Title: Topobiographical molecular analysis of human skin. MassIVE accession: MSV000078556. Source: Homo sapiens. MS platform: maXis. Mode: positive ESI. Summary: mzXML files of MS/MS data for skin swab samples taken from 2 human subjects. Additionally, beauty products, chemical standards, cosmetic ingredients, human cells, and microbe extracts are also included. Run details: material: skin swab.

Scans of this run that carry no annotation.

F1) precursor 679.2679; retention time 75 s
175.034  6 | 337.103  76 | 338.105  14 | 339.176  5 | 349.023  5 | 365.134  100 | 366.139  33 | 367.134  6 | 479.067  6 | 504.473  5

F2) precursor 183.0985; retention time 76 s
97.967  13 | 99.042  8 | 125.060  23 | 131.087  7 | 137.095  7 | 147.080  18 | 159.969  13 | 165.087  26 | 181.083  14 | 183.099  100

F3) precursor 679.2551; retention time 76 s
228.881  4 | 337.103  58 | 338.106  16 | 364.736  5 | 365.135  100 | 366.138  19 | 367.141  9 | 368.144  6 | 378.058  4 | 516.972  4

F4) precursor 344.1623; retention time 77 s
103.028  4 | 105.033  44 | 106.037  13 | 125.022  4 | 163.075  100 | 164.079  23 | 183.098  20 | 185.078  4 | 252.074  4 | 263.113  4

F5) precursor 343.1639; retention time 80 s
77.960  3 | 105.033  58 | 105.056  4 | 106.037  3 | 163.075  100 | 164.077  10 | 183.098  21 | 259.063  3 | 275.082  4 | 341.268  6

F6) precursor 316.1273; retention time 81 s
105.032  30 | 110.106  5 | 112.968  6 | 126.965  6 | 132.056  5 | 149.059  100 | 150.063  14 | 177.090  5 | 197.083  5 | 227.035  6

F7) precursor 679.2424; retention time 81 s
164.085  6 | 248.893  5 | 336.939  5 | 337.104  65 | 338.106  12 | 365.135  100 | 366.135  27 | 367.137  7 | 467.076  5 | 596.189  5

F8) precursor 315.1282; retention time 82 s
105.032  29 | 149.060  100 | 150.063  24 | 165.123  4 | 197.080  3 | 252.153  4 | 315.127  4

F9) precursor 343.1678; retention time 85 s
105.033  30 | 106.036  4 | 163.075  100 | 164.078  13 | 181.083  4 | 183.099  27 | 184.104  4

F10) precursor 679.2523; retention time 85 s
210.010  3 | 290.981  4 | 337.103  39 | 338.109  11 | 339.107  3 | 365.135  100 | 366.139  25 | 367.138  3 | 418.032  4 | 534.950  4

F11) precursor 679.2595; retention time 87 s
125.095  5 | 150.065  6 | 337.103  51 | 338.108  16 | 365.134  100 | 366.136  29 | 367.137  5 | 494.113  5 | 541.096  5 | 589.122  5

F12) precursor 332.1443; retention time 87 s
105.033  23 | 106.036  5 | 115.056  6 | 123.056  5 | 137.059  7 | 149.060  100 | 150.063  20 | 177.047  5 | 220.035  5 | 245.063  6

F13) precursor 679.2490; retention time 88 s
163.086  5 | 213.984  4 | 337.104  59 | 338.108  21 | 339.106  4 | 365.134  100 | 366.136  36 | 367.142  4 | 382.128  4 | 652.066  4

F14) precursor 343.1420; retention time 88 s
105.033  61 | 106.037  4 | 163.075  100 | 164.079  15 | 181.080  14 | 183.098  29 | 229.007  5 | 283.039  4 | 283.270  4 | 325.094  4

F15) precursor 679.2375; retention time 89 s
163.071  4 | 273.179  3 | 279.734  4 | 280.973  4 | 337.104  56 | 338.102  9 | 339.107  4 | 365.135  100 | 366.138  46 | 367.135  5

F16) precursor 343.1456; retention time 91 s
105.033  64 | 106.036  16 | 155.075  6 | 163.075  100 | 164.076  37 | 165.081  6 | 181.082  9 | 182.096  6 | 183.098  21 | 184.092  6

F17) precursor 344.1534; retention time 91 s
105.033  77 | 111.045  6 | 163.075  100 | 164.078  21 | 169.076  7 | 178.992  6 | 183.099  9 | 184.102  10 | 185.081  12 | 299.085  7

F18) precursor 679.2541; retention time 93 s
160.993  4 | 190.058  4 | 256.997  5 | 267.989  4 | 337.103  43 | 338.107  7 | 365.134  100 | 366.139  29 | 367.138  4 | 424.479  4

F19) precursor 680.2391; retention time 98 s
106.041  5 | 229.043  4 | 337.103  61 | 338.108  17 | 339.107  5 | 365.134  100 | 366.040  5 | 366.135  36 | 413.976  6 | 556.630  5

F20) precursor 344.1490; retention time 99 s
105.032  55 | 106.037  9 | 138.950  6 | 153.053  8 | 161.018  6 | 163.075  100 | 164.077  32 | 165.080  5 | 181.892  5 | 185.083  16

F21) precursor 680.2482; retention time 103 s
336.181  4 | 336.739  4 | 337.104  56 | 338.108  18 | 365.135  100 | 366.135  37 | 367.139  4 | 377.057  4 | 424.110  4 | 453.521  4

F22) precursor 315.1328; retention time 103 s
105.032  24 | 106.038  10 | 123.115  5 | 149.059  100 | 150.063  12 | 151.062  8 | 167.076  5 | 194.929  5 | 221.095  5 | 251.092  5

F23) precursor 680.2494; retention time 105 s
224.097  3 | 337.104  46 | 338.106  12 | 365.135  100 | 366.137  25 | 367.147  8 | 551.926  3

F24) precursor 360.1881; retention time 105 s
105.033  53 | 106.034  6 | 149.064  4 | 163.075  100 | 164.076  23 | 181.049  4 | 183.006  4 | 183.033  4 | 286.074  5 | 314.119  4

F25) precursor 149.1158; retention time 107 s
105.032  100 | 105.068  40 | 106.036  35 | 107.042  21 | 113.058  18 | 113.965  22 | 117.093  22 | 130.046  26 | 131.037  18 | 139.046  18

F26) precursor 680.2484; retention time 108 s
299.167  4 | 337.104  64 | 338.108  19 | 339.101  9 | 365.135  100 | 366.138  22 | 367.137  6 | 458.258  3 | 479.119  3 | 520.037  4

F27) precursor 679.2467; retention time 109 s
149.058  5 | 337.103  67 | 338.107  20 | 339.112  6 | 350.082  9 | 365.136  100 | 366.138  26 | 367.142  8 | 445.114  7 | 513.096  5

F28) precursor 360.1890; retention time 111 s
105.033  58 | 106.037  5 | 123.086  5 | 163.075  100 | 164.078  12 | 165.085  7 | 221.053  5 | 243.049  6 | 279.163  5 | 328.674  5

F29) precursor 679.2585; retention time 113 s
337.104  59 | 338.106  9 | 339.109  6 | 365.136  100 | 366.138  34 | 367.141  9

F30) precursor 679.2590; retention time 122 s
147.039  3 | 181.051  4 | 291.085  3 | 335.150  3 | 337.105  53 | 338.106  10 | 365.135  100 | 366.135  22 | 367.148  5 | 525.660  4

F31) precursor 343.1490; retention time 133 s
105.033  38 | 106.038  8 | 133.989  4 | 139.041  4 | 163.075  100 | 164.078  23 | 193.104  4 | 229.073  4 | 254.108  5 | 269.058  4

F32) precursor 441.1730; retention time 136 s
159.080  11 | 205.118  8 | 215.143  7 | 235.079  7 | 243.053  7 | 247.132  9 | 265.140  32 | 266.079  7 | 345.149  8 | 441.173  100

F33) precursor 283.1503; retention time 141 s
135.117  15 | 137.023  10 | 149.057  10 | 165.088  10 | 203.139  10 | 241.011  11 | 247.132  14 | 259.022  13 | 281.135  38 | 283.150  100

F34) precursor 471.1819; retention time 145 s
113.094  5 | 220.067  9 | 234.086  6 | 281.135  6 | 283.117  7 | 283.150  8 | 437.924  6 | 468.195  13 | 469.181  6 | 471.184  100

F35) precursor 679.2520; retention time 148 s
223.065  5 | 273.110  6 | 337.103  47 | 338.107  9 | 339.173  8 | 353.068  5 | 365.136  100 | 366.136  16 | 367.146  5 | 477.119  5

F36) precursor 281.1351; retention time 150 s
149.025  23 | 167.063  29 | 177.050  19 | 217.128  17 | 219.095  34 | 221.077  25 | 223.092  23 | 234.016  17 | 265.140  56 | 281.134  100

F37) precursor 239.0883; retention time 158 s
115.054  12 | 120.079  18 | 135.081  7 | 163.075  7 | 199.092  7 | 201.091  10 | 219.100  19 | 237.113  9 | 237.147  17 | 239.088  100

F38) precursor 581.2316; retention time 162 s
167.073  9 | 201.097  10 | 211.042  9 | 265.139  12 | 267.155  39 | 337.103  67 | 365.134  100 | 366.142  23 | 417.150  21 | 579.206  10

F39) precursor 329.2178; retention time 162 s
105.032  41 | 149.059  100 | 225.095  15 | 236.079  11 | 249.091  11 | 286.285  23 | 304.289  11 | 311.201  12 | 327.083  16 | 329.216  41

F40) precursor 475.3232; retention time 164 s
198.114  7 | 235.091  7 | 237.089  11 | 261.120  9 | 265.113  7 | 267.154  9 | 297.144  11 | 414.179  7 | 465.732  7 | 475.324  100

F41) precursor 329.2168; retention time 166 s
105.033  39 | 149.058  100 | 151.077  15 | 175.037  11 | 210.067  17 | 279.156  11 | 286.278  11 | 287.126  15 | 312.125  11 | 329.217  25

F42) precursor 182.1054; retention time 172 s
101.095  3 | 107.070  14 | 163.132  100 | 164.135  12 | 182.106  16

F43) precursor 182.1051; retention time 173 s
107.070  12 | 163.133  100 | 164.137  9 | 182.106  20

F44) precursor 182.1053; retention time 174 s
107.070  8 | 163.132  100 | 164.135  12 | 182.106  19

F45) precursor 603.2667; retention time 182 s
209.048  17 | 210.050  4 | 227.058  39 | 228.061  6 | 245.069  45 | 246.071  6 | 263.080  21 | 415.163  100 | 416.166  27 | 417.165  7

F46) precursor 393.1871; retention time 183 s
110.102  5 | 133.101  5 | 167.069  10 | 179.068  4 | 189.105  6 | 208.078  4 | 211.063  5 | 211.096  7 | 391.170  6 | 393.187  100

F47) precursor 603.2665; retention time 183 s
163.074  17 | 181.051  17 | 207.066  21 | 209.080  16 | 227.057  48 | 245.070  33 | 263.079  27 | 365.132  28 | 415.162  100 | 416.167  27

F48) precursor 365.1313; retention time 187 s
119.053  3 | 161.062  2 | 244.105  3 | 324.123  2 | 326.235  2 | 327.239  3 | 349.190  2 | 363.174  7 | 363.209  3 | 365.136  100

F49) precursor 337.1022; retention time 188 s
136.960  4 | 149.066  5 | 162.090  4 | 179.101  5 | 181.049  4 | 227.109  4 | 283.154  5 | 301.168  7 | 335.181  32 | 337.104  100

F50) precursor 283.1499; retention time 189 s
91.057  8 | 109.103  7 | 163.113  12 | 165.069  12 | 195.095  9 | 210.069  8 | 212.127  8 | 245.125  8 | 253.088  22 | 283.150  100

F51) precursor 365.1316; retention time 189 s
106.037  3 | 135.082  3 | 167.072  4 | 196.102  3 | 243.100  3 | 248.139  6 | 329.150  3 | 363.171  4 | 363.210  3 | 365.134  100

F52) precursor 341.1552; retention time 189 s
105.033  34 | 161.062  10 | 163.075  100 | 164.076  14 | 181.048  12 | 267.156  9 | 309.168  9 | 339.175  17 | 339.212  11 | 341.156  57

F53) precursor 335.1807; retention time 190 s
105.036  11 | 149.058  22 | 150.061  18 | 173.085  9 | 209.120  10 | 223.132  10 | 283.155  9 | 299.181  10 | 301.162  11 | 335.183  100

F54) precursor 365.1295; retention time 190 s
122.034  7 | 137.059  4 | 141.050  2 | 163.075  2 | 168.054  2 | 209.052  3 | 228.094  2 | 267.089  2 | 362.216  2 | 365.134  100

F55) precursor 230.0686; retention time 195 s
105.033  35 | 125.093  7 | 149.059  100 | 150.062  15 | 167.104  7 | 193.119  9 | 211.095  51 | 211.132  7 | 212.097  10 | 213.104  13

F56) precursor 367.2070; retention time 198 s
133.100  4 | 251.124  29 | 289.082  4 | 293.132  5 | 309.164  17 | 349.198  6 | 365.134  100 | 365.190  19 | 365.231  8 | 367.209  51

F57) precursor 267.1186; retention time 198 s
111.081  50 | 159.117  51 | 178.096  47 | 191.110  34 | 195.087  31 | 211.060  33 | 231.103  50 | 249.149  49 | 265.137  100 | 267.119  74

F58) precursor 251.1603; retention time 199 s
139.139  3 | 147.115  4 | 199.072  4 | 204.168  4 | 219.027  3 | 231.134  3 | 247.088  4 | 249.105  4 | 249.145  5 | 251.161  100

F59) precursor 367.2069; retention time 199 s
243.100  4 | 251.125  22 | 252.127  4 | 291.153  5 | 293.129  4 | 309.162  11 | 310.166  4 | 365.136  100 | 365.193  19 | 367.209  49

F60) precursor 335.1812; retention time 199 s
105.034  23 | 149.058  45 | 150.063  22 | 151.039  13 | 177.052  12 | 197.115  14 | 201.080  15 | 223.107  14 | 319.185  13 | 335.181  100

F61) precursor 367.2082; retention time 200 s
155.110  3 | 234.121  4 | 251.126  18 | 252.126  3 | 267.155  4 | 291.158  3 | 309.164  12 | 365.135  100 | 365.194  15 | 367.208  47

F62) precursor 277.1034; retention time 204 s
95.089  8 | 138.130  7 | 143.074  7 | 195.045  7 | 197.027  8 | 199.069  7 | 205.162  8 | 232.172  7 | 257.251  10 | 277.104  100

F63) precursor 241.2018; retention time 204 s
91.058  11 | 105.033  21 | 163.074  21 | 194.155  16 | 201.111  19 | 207.135  18 | 223.134  19 | 225.149  12 | 239.159  13 | 241.202  100

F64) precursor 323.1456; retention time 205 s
178.057  4 | 191.133  4 | 204.077  4 | 265.107  5 | 285.274  5 | 290.114  4 | 305.171  6 | 307.191  5 | 321.166  5 | 323.146  100

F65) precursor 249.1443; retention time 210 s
105.068  7 | 107.011  5 | 178.080  6 | 179.087  6 | 213.150  6 | 219.113  6 | 229.072  6 | 238.091  6 | 247.087  9 | 249.145  100

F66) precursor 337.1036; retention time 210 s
105.068  3 | 168.072  3 | 173.128  3 | 208.072  3 | 243.088  3 | 275.072  4 | 321.204  4 | 335.110  4 | 335.182  22 | 337.104  100

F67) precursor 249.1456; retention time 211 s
106.047  9 | 106.061  8 | 111.047  9 | 151.068  8 | 171.059  8 | 193.129  9 | 198.092  8 | 210.160  8 | 215.105  9 | 249.145  100

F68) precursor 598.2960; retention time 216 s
124.999  15 | 184.073  57 | 227.128  8 | 314.186  7 | 339.114  7 | 341.140  10 | 377.177  7 | 464.528  6 | 592.017  7 | 598.298  100

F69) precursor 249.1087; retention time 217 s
95.048  6 | 111.082  9 | 115.056  6 | 120.059  6 | 141.067  6 | 161.094  8 | 177.161  7 | 191.175  7 | 203.047  6 | 249.108  100

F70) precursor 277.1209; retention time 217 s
202.076  18 | 203.085  24 | 215.084  28 | 229.063  15 | 229.101  12 | 243.082  16 | 249.126  15 | 257.099  12 | 259.112  15 | 277.121  100

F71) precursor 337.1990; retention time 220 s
95.083  11 | 115.073  12 | 131.003  12 | 147.116  12 | 238.113  12 | 255.078  12 | 263.110  13 | 335.177  13 | 335.221  32 | 337.198  100

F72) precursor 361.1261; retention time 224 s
105.032  32 | 106.038  7 | 163.074  100 | 164.080  20 | 181.063  8 | 307.188  6 | 329.101  17 | 333.128  6 | 359.208  6 | 361.129  6

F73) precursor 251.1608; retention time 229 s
93.068  7 | 127.110  8 | 149.132  8 | 151.068  7 | 163.111  10 | 191.103  9 | 205.121  11 | 233.150  21 | 249.146  15 | 251.162  100

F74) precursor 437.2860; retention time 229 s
97.065  6 | 124.019  6 | 125.093  7 | 149.069  7 | 311.194  7 | 399.199  7 | 417.254  8 | 435.240  33 | 435.263  27 | 437.284  100

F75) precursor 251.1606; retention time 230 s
108.045  4 | 116.057  4 | 137.055  4 | 195.091  5 | 222.107  8 | 233.151  11 | 237.794  4 | 249.145  16 | 249.191  5 | 251.160  100

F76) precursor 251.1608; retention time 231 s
110.037  8 | 116.057  7 | 127.112  8 | 155.107  8 | 199.137  7 | 233.110  7 | 233.149  12 | 235.167  17 | 249.142  11 | 251.160  100

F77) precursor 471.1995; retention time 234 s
147.043  8 | 162.068  7 | 229.084  6 | 233.079  11 | 255.100  5 | 261.108  30 | 309.147  100 | 310.151  29 | 383.131  5 | 469.239  5

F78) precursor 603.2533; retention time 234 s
128.068  4 | 151.073  4 | 186.099  4 | 261.107  24 | 335.184  5 | 365.135  100 | 365.184  4 | 366.138  19 | 367.139  5 | 387.140  6

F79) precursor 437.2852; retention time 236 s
154.075  5 | 165.055  4 | 166.029  5 | 345.108  5 | 385.232  4 | 387.173  5 | 417.257  5 | 435.238  25 | 435.270  14 | 437.287  100

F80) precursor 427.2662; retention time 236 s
151.076  13 | 157.087  9 | 233.148  9 | 324.135  16 | 367.319  10 | 391.243  13 | 393.235  9 | 425.211  10 | 425.289  10 | 427.264  100

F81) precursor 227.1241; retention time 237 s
109.100  22 | 121.098  9 | 149.058  30 | 149.089  9 | 151.112  22 | 173.131  15 | 191.142  10 | 209.154  10 | 225.111  10 | 227.125  100

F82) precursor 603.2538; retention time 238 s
261.109  20 | 262.113  5 | 365.136  100 | 366.140  25 | 367.143  5 | 367.206  4

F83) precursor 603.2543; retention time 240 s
261.110  21 | 363.174  3 | 365.135  100 | 366.138  24 | 367.142  4 | 387.141  4

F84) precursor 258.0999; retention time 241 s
105.033  50 | 106.037  6 | 163.075  100 | 164.078  20 | 239.127  40 | 240.133  14 | 241.144  3 | 258.102  10

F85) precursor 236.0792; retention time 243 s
105.033  30 | 117.090  14 | 163.075  100 | 236.080  4

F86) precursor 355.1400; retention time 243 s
167.104  18 | 181.129  11 | 197.111  11 | 215.027  11 | 236.079  100 | 237.144  13 | 239.127  12 | 273.064  19 | 339.180  17 | 353.217  11

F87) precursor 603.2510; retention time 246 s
147.053  4 | 164.085  5 | 239.065  4 | 261.110  40 | 262.114  6 | 337.098  8 | 365.135  100 | 366.140  35 | 367.136  6 | 439.136  4

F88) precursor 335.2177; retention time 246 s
105.070  52 | 107.086  79 | 123.045  46 | 149.060  88 | 150.065  71 | 183.099  45 | 277.182  79 | 333.174  100 | 333.201  48 | 335.222  79

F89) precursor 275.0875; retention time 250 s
95.050  9 | 123.080  9 | 138.133  8 | 173.128  11 | 191.076  9 | 197.119  8 | 221.110  8 | 242.127  9 | 264.098  9 | 275.089  100

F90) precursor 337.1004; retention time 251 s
115.010  4 | 127.111  4 | 177.129  4 | 238.134  5 | 275.172  4 | 284.131  4 | 299.205  6 | 335.180  6 | 335.217  21 | 337.102  100

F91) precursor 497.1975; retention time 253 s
105.070  10 | 259.093  33 | 261.108  100 | 262.113  12 | 337.112  10 | 461.292  8 | 461.331  9 | 481.316  9 | 495.315  8 | 497.198  98

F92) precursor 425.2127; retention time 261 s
207.106  13 | 211.093  12 | 279.126  15 | 283.068  13 | 291.163  15 | 373.191  11 | 373.283  13 | 378.166  11 | 389.194  11 | 425.214  100

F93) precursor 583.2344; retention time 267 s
129.068  8 | 133.102  8 | 143.085  10 | 267.159  8 | 523.213  7 | 525.193  8 | 581.210  8 | 581.291  8 | 581.363  20 | 583.235  100

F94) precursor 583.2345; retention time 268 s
143.087  14 | 159.118  10 | 209.086  10 | 262.182  11 | 337.118  13 | 563.371  10 | 580.348  14 | 581.289  12 | 581.360  10 | 583.236  100

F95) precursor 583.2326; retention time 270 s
159.078  6 | 267.154  6 | 293.176  7 | 337.099  6 | 523.210  7 | 547.307  7 | 580.347  7 | 581.283  7 | 581.351  12 | 583.234  100

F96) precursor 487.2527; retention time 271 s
117.070  14 | 125.096  31 | 147.047  27 | 227.127  72 | 245.137  31 | 299.149  39 | 365.199  63 | 366.202  14 | 469.241  100 | 470.246  23

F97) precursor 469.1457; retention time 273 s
233.079  1 | 261.113  2 | 325.144  1 | 435.270  1 | 437.255  1 | 451.260  1 | 466.247  4 | 467.225  2 | 467.254  2 | 469.146  100

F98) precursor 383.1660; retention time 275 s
110.106  18 | 121.102  12 | 128.066  9 | 139.104  9 | 183.151  8 | 205.118  8 | 323.145  20 | 381.116  9 | 381.196  12 | 383.166  100

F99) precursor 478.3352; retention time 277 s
157.102  7 | 298.272  9 | 316.282  50 | 317.284  6 | 405.317  6 | 441.247  14 | 460.322  7 | 475.280  11 | 476.266  8 | 478.336  100

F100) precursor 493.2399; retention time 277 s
109.064  9 | 140.079  6 | 207.141  5 | 229.149  6 | 249.111  9 | 339.177  6 | 473.323  6 | 490.265  7 | 491.283  9 | 493.241  100

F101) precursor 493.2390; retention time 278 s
101.060  9 | 109.100  9 | 205.163  9 | 249.103  6 | 261.112  8 | 273.172  14 | 401.217  13 | 473.279  10 | 491.259  10 | 493.240  100

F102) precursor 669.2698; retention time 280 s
121.066  15 | 123.036  9 | 161.094  11 | 307.161  11 | 313.157  8 | 323.181  10 | 414.911  9 | 528.265  12 | 667.357  10 | 669.274  100

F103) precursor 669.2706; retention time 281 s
105.030  14 | 129.069  14 | 169.098  18 | 287.163  14 | 337.104  12 | 351.224  11 | 353.195  16 | 610.251  15 | 667.328  14 | 669.272  100

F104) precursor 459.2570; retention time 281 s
107.085  14 | 133.094  14 | 227.127  49 | 245.137  17 | 253.142  75 | 271.152  18 | 280.260  18 | 423.236  42 | 441.246  100 | 442.259  19

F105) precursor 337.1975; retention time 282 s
105.070  12 | 165.991  14 | 209.077  22 | 233.090  12 | 235.116  15 | 299.215  12 | 319.227  12 | 335.180  12 | 335.217  100 | 337.199  44

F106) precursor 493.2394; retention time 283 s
142.093  6 | 181.086  6 | 189.128  7 | 193.126  6 | 234.147  6 | 251.156  9 | 403.211  6 | 490.260  7 | 491.290  13 | 493.240  100

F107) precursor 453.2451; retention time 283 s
141.112  15 | 159.117  11 | 209.063  11 | 209.125  12 | 227.126  19 | 291.168  14 | 451.188  25 | 451.220  13 | 451.262  27 | 453.245  100

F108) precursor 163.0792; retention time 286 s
91.058  8 | 105.034  100 | 106.036  8 | 114.952  8 | 115.056  10 | 123.080  11 | 132.054  10 | 161.003  8 | 161.132  14 | 163.076  59

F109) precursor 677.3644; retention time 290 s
149.060  8 | 163.075  8 | 335.219  44 | 336.220  14 | 337.104  59 | 351.208  10 | 363.176  9 | 365.136  100 | 366.141  21 | 639.318  7

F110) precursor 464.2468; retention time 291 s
105.069  30 | 119.086  13 | 147.116  81 | 167.032  11 | 207.138  13 | 225.158  11 | 387.203  100 | 388.202  15 | 395.252  11 | 454.788  11

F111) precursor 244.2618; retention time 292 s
113.054  6 | 125.097  6 | 158.100  6 | 189.127  7 | 202.040  6 | 209.072  6 | 209.155  7 | 217.075  6 | 226.250  10 | 244.263  100

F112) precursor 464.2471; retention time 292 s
105.069  37 | 119.086  27 | 147.116  100 | 148.120  21 | 207.139  38 | 327.177  14 | 337.232  10 | 387.200  78 | 388.200  20 | 389.200  13

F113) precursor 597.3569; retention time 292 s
104.060  8 | 141.074  8 | 209.158  8 | 227.134  15 | 253.104  10 | 401.237  12 | 545.325  10 | 594.330  9 | 595.341  21 | 597.360  100

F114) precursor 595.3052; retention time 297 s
125.095  16 | 193.120  12 | 325.202  9 | 337.110  15 | 343.161  8 | 558.259  9 | 592.352  8 | 593.278  8 | 593.320  22 | 595.306  100

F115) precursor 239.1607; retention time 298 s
105.034  38 | 111.040  9 | 117.091  9 | 121.103  10 | 153.088  8 | 163.074  49 | 164.080  12 | 215.021  8 | 223.166  9 | 239.162  100

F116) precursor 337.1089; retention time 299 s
229.194  28 | 241.123  26 | 247.168  21 | 257.255  21 | 290.222  21 | 291.209  21 | 301.213  22 | 313.151  21 | 335.182  31 | 335.219  100

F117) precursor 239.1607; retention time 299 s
105.032  38 | 127.111  10 | 135.117  9 | 153.091  8 | 155.107  6 | 163.075  100 | 164.080  8 | 181.126  6 | 229.097  6 | 239.161  65

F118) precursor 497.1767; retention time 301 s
158.108  6 | 167.103  8 | 261.108  10 | 301.179  6 | 443.329  7 | 445.289  6 | 463.296  7 | 464.275  6 | 494.715  6 | 497.178  100
